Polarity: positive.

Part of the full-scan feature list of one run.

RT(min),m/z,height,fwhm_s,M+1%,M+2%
0.69,455.949,5.9e3,3,19,-
0.69,198.023,5.8e3,4,-,-
0.69,252.965,5.5e3,3,-,-
0.70,223.029,5.8e3,6,20,-
0.73,279.089,6.0e3,5,-,-
0.74,248.149,4.5e4,5,-,-
0.76,128.950,1.8e4,79,-,-
0.76,273.951,5.4e3,8,-,-
0.77,279.092,5.6e3,3,-,-
0.78,206.045,1.2e4,6,-,-
0.79,215.089,6.4e3,3,-,-
0.80,218.148,6.2e3,16,15,-
0.81,113.033,4.8e4,6,-,-
0.81,171.533,3.0e4,6,-,-
0.81,346.018,1.3e4,6,-,-
0.81,412.980,5.8e3,7,21,-
0.81,180.538,5.6e3,7,-,-
0.81,181.024,7.0e3,4,-,-
0.82,380.994,1.2e4,6,-,-
0.82,313.049,2.0e4,6,-,-
0.82,264.048,2.0e4,5,-,-
0.82,261.057,1.5e4,6,-,-
0.82,192.006,1.3e4,6,-,-
0.82,364.063,1.2e4,7,-,-
0.82,347.036,1.0e4,7,-,-
0.82,210.016,9.9e3,6,-,-
0.83,162.527,2.2e4,6,-,-
0.83,203.005,1.8e4,4,-,-
0.83,405.057,1.2e4,4,-,-
0.83,196.984,8.8e3,7,-,-
0.84,573.098,8.5e3,4,30,-
0.84,213.121,7.9e3,4,-,-
0.84,283.024,1.5e4,6,-,-
0.85,464.096,2.4e4,3,19,-
0.85,527.091,6.8e3,4,19,-
0.85,562.067,6.3e3,3,37,-
0.86,95.047,6.1e4,4,5,-
0.86,266.033,4.5e4,4,-,-
0.86,204.061,2.2e4,4,-,-
0.86,121.062,1.5e4,4,9,-
0.86,117.055,5.3e3,4,-,-
0.86,91.052,6.6e4,4,7,-
0.86,137.075,3.8e4,3,5,-
0.86,118.062,1.7e4,4,-,-
0.86,401.100,1.5e4,3,-,-
0.87,317.996,1.1e4,4,14,-
0.88,248.149,3.1e4,6,-,-
0.90,279.089,7.0e3,9,28,-
0.91,344.057,6.3e3,5,15,-
0.91,322.076,5.4e3,6,-,-
0.92,132.100,4.1e4,3,8,-
0.92,86.094,3.9e4,3,6,-
0.92,216.053,3.2e4,3,9,-
0.92,189.005,1.4e4,3,-,-
0.92,301.141,6.0e3,3,-,-
0.92,347.148,5.4e3,3,31,-
0.94,279.092,7.7e3,40,-,-
0.95,198.182,2.2e4,29,-,-
0.95,273.951,7.7e3,5,-,-
0.96,158.025,2.7e4,38,-,-
0.96,215.092,8.1e3,68,-,-
0.96,298.041,7.1e3,26,34,-
0.96,195.962,5.7e3,5,-,-
0.96,203.030,5.5e3,6,-,-
0.96,214.915,2.0e4,10,5,-
0.96,233.112,1.9e4,2,-,-
0.96,236.070,1.8e4,25,-,-
0.97,176.036,2.9e4,3,8,-
0.97,255.942,5.6e3,11,-,-
0.99,234.062,1.2e4,4,-,-
0.99,432.237,4.7e4,2,17,3
0.99,347.146,3.1e4,3,-,-
0.99,399.111,1.9e4,3,-,-
0.99,200.074,1.1e4,4,25,-
0.99,454.218,9.8e3,3,-,-
0.99,275.090,7.3e3,5,-,-
0.99,268.020,6.6e3,4,-,-
0.99,331.170,6.2e3,3,28,24
0.99,385.097,6.1e3,2,-,-
1.00,86.095,6.0e4,3,5,-
1.00,301.143,4.1e4,3,11,-
1.00,319.152,2.6e4,3,-,-
1.00,470.185,2.2e4,3,18,-
1.00,364.138,1.1e4,3,-,-
1.00,268.016,7.4e3,3,-,-
1.00,360.178,6.0e3,4,21,-
1.00,232.026,5.9e3,3,-,-
1.00,462.201,5.9e3,3,-,-
1.00,348.154,5.7e3,4,21,-
1.00,317.113,5.4e3,3,-,-
1.00,488.195,6.0e3,3,23,-
1.01,300.005,8.3e3,5,-,-
1.02,77.037,1.4e4,2,-,-
1.02,88.022,1.4e4,1,-,-
1.02,273.955,1.4e4,6,-,-
1.02,220.876,1.0e4,2,-,-
1.02,231.908,8.7e3,22,-,-
1.02,151.034,8.0e3,53,-,-
1.02,345.073,5.9e3,2,-,-
1.05,267.059,5.8e3,5,-,-
1.06,160.986,1.1e4,6,-,-
1.06,195.965,6.1e3,15,-,-
1.10,189.007,1.3e4,3,-,-
1.13,185.023,5.6e3,10,-,-
1.15,195.962,5.3e3,4,-,-
1.17,141.958,3.0e4,77,-,-
1.17,158.960,7.0e3,25,-,-
1.22,165.046,7.9e3,44,-,-
1.23,255.942,7.7e3,6,-,-
1.25,268.103,5.7e4,4,11,-
1.25,136.062,2.0e4,5,-,-
1.25,290.085,1.2e4,4,12,-
1.27,110.008,3.0e4,70,-,-
1.28,348.069,8.5e3,6,14,-
1.28,255.945,7.9e3,14,-,-
1.30,218.148,1.5e4,6,-,-
1.31,130.965,1.4e4,77,-,-
1.34,154.990,5.6e3,139,-,-
1.36,218.151,1.1e4,32,-,-
1.38,255.942,7.7e3,3,-,-
1.39,257.975,6.4e3,24,-,-
1.42,298.042,8.6e3,51,15,-
1.42,257.979,5.8e3,3,-,-
1.46,322.054,1.0e4,7,-,-
1.46,306.081,3.3e4,6,-,-
1.47,284.099,2.0e4,6,-,-
1.47,220.999,1.6e4,6,-,-
1.47,159.027,1.4e4,8,-,-
1.47,229.152,1.1e4,7,14,-
1.47,574.161,1.1e4,4,26,6
1.47,135.030,6.3e3,6,-,-
1.47,119.034,6.0e3,7,-,-
1.48,353.041,2.3e4,6,-,-
1.48,371.050,7.9e3,6,-,-
1.52,241.981,3.2e4,2,-,-
1.52,88.952,2.9e4,1,-,-
1.52,140.999,2.1e4,10,-,-
1.52,198.940,1.6e4,1,-,-
1.52,478.829,1.5e4,3,-,-
1.52,299.047,1.2e4,2,-,-
1.52,188.919,1.2e4,3,-,-
1.52,100.112,1.1e4,1,-,-
1.52,318.880,1.1e4,2,-,-
1.52,88.021,1.1e4,1,-,-
1.52,220.875,1.1e4,3,-,-
1.52,280.096,8.0e3,1,-,-
1.52,101.949,5.4e3,52,-,-
1.52,368.849,5.4e3,3,-,-
1.53,185.022,6.1e3,8,-,-
1.53,316.052,6.3e3,53,-,-
1.54,255.945,8.7e3,6,-,-
1.55,236.070,3.0e4,47,-,-
1.59,257.979,6.4e3,2,20,-
1.60,255.942,8.2e3,14,-,-
1.60,220.026,5.9e3,3,-,-
1.66,173.078,4.9e4,5,6,-
1.66,158.961,6.9e3,13,-,-
1.68,158.027,2.8e4,53,-,-
1.68,273.955,1.3e4,44,-,-
1.70,159.968,1.0e4,52,-,-
1.70,257.975,6.8e3,8,-,-
1.71,255.945,7.9e3,9,-,-
1.71,160.986,1.5e4,47,-,-
1.72,128.019,2.2e4,52,-,-
1.72,203.034,9.6e3,50,-,-
1.72,220.023,7.3e3,50,-,-
1.72,187.055,6.3e3,50,-,-
1.74,118.122,9.7e3,48,10,-
1.76,79.018,7.9e3,51,-,-
1.76,262.166,3.0e4,4,12,-
1.77,134.116,1.3e4,8,-,-
1.77,291.049,1.2e4,4,-,-
1.77,293.073,1.1e4,4,12,-
1.77,137.045,2.3e4,4,-,-
1.77,159.027,7.3e3,2,-,-
1.78,275.077,1.7e4,4,-,-
1.78,123.053,9.2e3,2,-,-
1.79,257.975,6.5e3,2,24,-
1.82,297.108,1.4e4,2,-,-
1.82,294.045,6.1e3,2,27,-
1.82,257.979,6.6e3,3,-,-
1.83,279.096,7.5e3,2,-,-
1.83,192.065,2.5e4,3,10,-
1.83,209.091,1.3e4,3,-,-
1.83,146.059,1.3e4,3,-,-
1.83,139.017,7.5e3,52,-,-
1.83,136.074,6.4e3,2,-,-
1.83,174.054,5.4e3,3,-,-
1.84,184.002,7.0e3,51,-,-
1.84,185.023,6.8e3,12,-,-
1.85,97.991,3.2e4,53,-,-
1.85,255.945,8.1e3,7,-,-
1.86,167.012,9.0e3,52,-,-
1.87,334.520,1.2e4,2,-,-
1.87,668.029,8.9e3,2,-,-
1.87,263.354,5.6e3,2,-,-
1.87,346.033,3.3e4,2,24,-
1.87,112.050,2.7e4,2,-,-
1.87,542.067,2.6e4,2,15,-
1.87,630.083,2.6e4,2,18,8
